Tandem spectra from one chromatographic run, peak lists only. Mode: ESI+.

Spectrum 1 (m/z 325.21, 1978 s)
| mz | RA |
| ----- | ----- |
| 212.1816 | 24 |
| 213.2341 | 30 |
| 268.1292 | 255 |
| 269.0798 | 999 |
| 293.1821 | 21 |
| 307.0993 | 41 |

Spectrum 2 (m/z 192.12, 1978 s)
| mz | RA |
| ----- | ----- |
| 59.9839 | 131 |
| 82.0379 | 29 |
| 110.0668 | 999 |
| 111.0633 | 57 |
| 122.0890 | 56 |
| 123.9848 | 173 |
| 132.8607 | 38 |
| 136.1084 | 43 |
| 138.1253 | 81 |
| 139.0651 | 43 |
| 146.0477 | 27 |
| 147.0155 | 30 |
| 147.9914 | 27 |
| 149.1412 | 240 |
| 149.9398 | 123 |
| 151.1069 | 298 |
| 164.1035 | 109 |
| 165.0525 | 345 |
| 174.0497 | 114 |
| 175.2258 | 190 |

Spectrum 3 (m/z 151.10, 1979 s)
| mz | RA |
| ----- | ----- |
| 81.0565 | 83 |
| 81.9061 | 59 |
| 82.9025 | 96 |
| 83.9561 | 70 |
| 85.1180 | 33 |
| 90.8799 | 38 |
| 93.1111 | 33 |
| 93.9046 | 42 |
| 95.0553 | 125 |
| 107.0578 | 43 |
| 108.0780 | 50 |
| 108.9876 | 346 |
| 110.0072 | 740 |
| 110.9453 | 999 |
| 122.0233 | 46 |
| 123.0824 | 391 |
| 124.0629 | 609 |
| 132.9610 | 176 |

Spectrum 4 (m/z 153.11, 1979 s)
| mz | RA |
| ----- | ----- |
| 72.0703 | 150 |
| 82.9873 | 41 |
| 84.9582 | 83 |
| 93.0317 | 33 |
| 94.9143 | 43 |
| 109.0422 | 56 |
| 110.0484 | 550 |
| 112.0180 | 999 |
| 124.9343 | 255 |
| 126.0763 | 611 |
| 135.0575 | 341 |
| 136.0148 | 915 |

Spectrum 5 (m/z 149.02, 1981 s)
| mz | RA |
| ----- | ----- |
| 55.0391 | 24 |
| 66.9969 | 134 |
| 69.0341 | 48 |
| 77.0261 | 36 |
| 80.8925 | 140 |
| 81.9582 | 38 |
| 93.0128 | 260 |
| 95.1087 | 57 |
| 107.0059 | 525 |
| 108.0778 | 528 |
| 120.1067 | 36 |
| 120.8683 | 807 |
| 121.9765 | 999 |
| 131.0359 | 124 |
| 132.9915 | 91 |
| 133.8705 | 198 |

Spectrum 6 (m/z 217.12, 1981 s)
| mz | RA |
| ----- | ----- |
| 85.0386 | 21 |
| 95.9904 | 22 |
| 123.0907 | 87 |
| 133.0932 | 95 |
| 135.0495 | 45 |
| 143.1415 | 49 |
| 157.0722 | 36 |
| 158.0308 | 113 |
| 161.1476 | 94 |
| 171.0163 | 69 |
| 173.0381 | 22 |
| 175.0614 | 999 |
| 175.9218 | 81 |
| 177.0951 | 231 |
| 188.1399 | 20 |
| 189.0931 | 243 |
| 189.9705 | 83 |
| 200.1193 | 87 |

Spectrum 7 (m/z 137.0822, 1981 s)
| mz | RA |
| ----- | ----- |
| 69.0794 | 33 |
| 81.0540 | 70 |
| 94.9720 | 999 |
| 96.0425 | 102 |
| 97.0261 | 57 |
| 109.0661 | 150 |
| 109.9943 | 215 |
| 119.9425 | 103 |

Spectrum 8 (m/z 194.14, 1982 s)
| mz | RA |
| ----- | ----- |
| 80.9584 | 55 |
| 97.8665 | 57 |
| 110.1169 | 71 |
| 112.0521 | 350 |
| 113.0774 | 93 |
| 118.9618 | 82 |
| 124.1528 | 404 |
| 125.0870 | 97 |
| 126.0451 | 473 |
| 135.0860 | 103 |
| 138.1122 | 235 |
| 139.8746 | 78 |
| 148.0362 | 161 |
| 149.1932 | 68 |
| 151.0632 | 999 |
| 152.0683 | 396 |
| 153.1167 | 265 |
| 154.1703 | 259 |
| 159.0928 | 173 |
| 164.1667 | 34 |
| 166.1915 | 84 |
| 167.2072 | 324 |
| 176.0455 | 900 |
| 177.0126 | 968 |
| 178.8605 | 52 |

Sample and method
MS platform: 7T LTQ FT Ultra, Thermo Fisher Scientific
Study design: Dissolved organic matter in reef seawater was profiled to test how sponge metabolism changes its composition. Seawater entering (inhalant) and exiting (exhalent) two Caribbean sponge species was compared with off reef seawater.
Run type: pooled QC
Method: reverse phase LC, positive ESI, FT-ICR
Study: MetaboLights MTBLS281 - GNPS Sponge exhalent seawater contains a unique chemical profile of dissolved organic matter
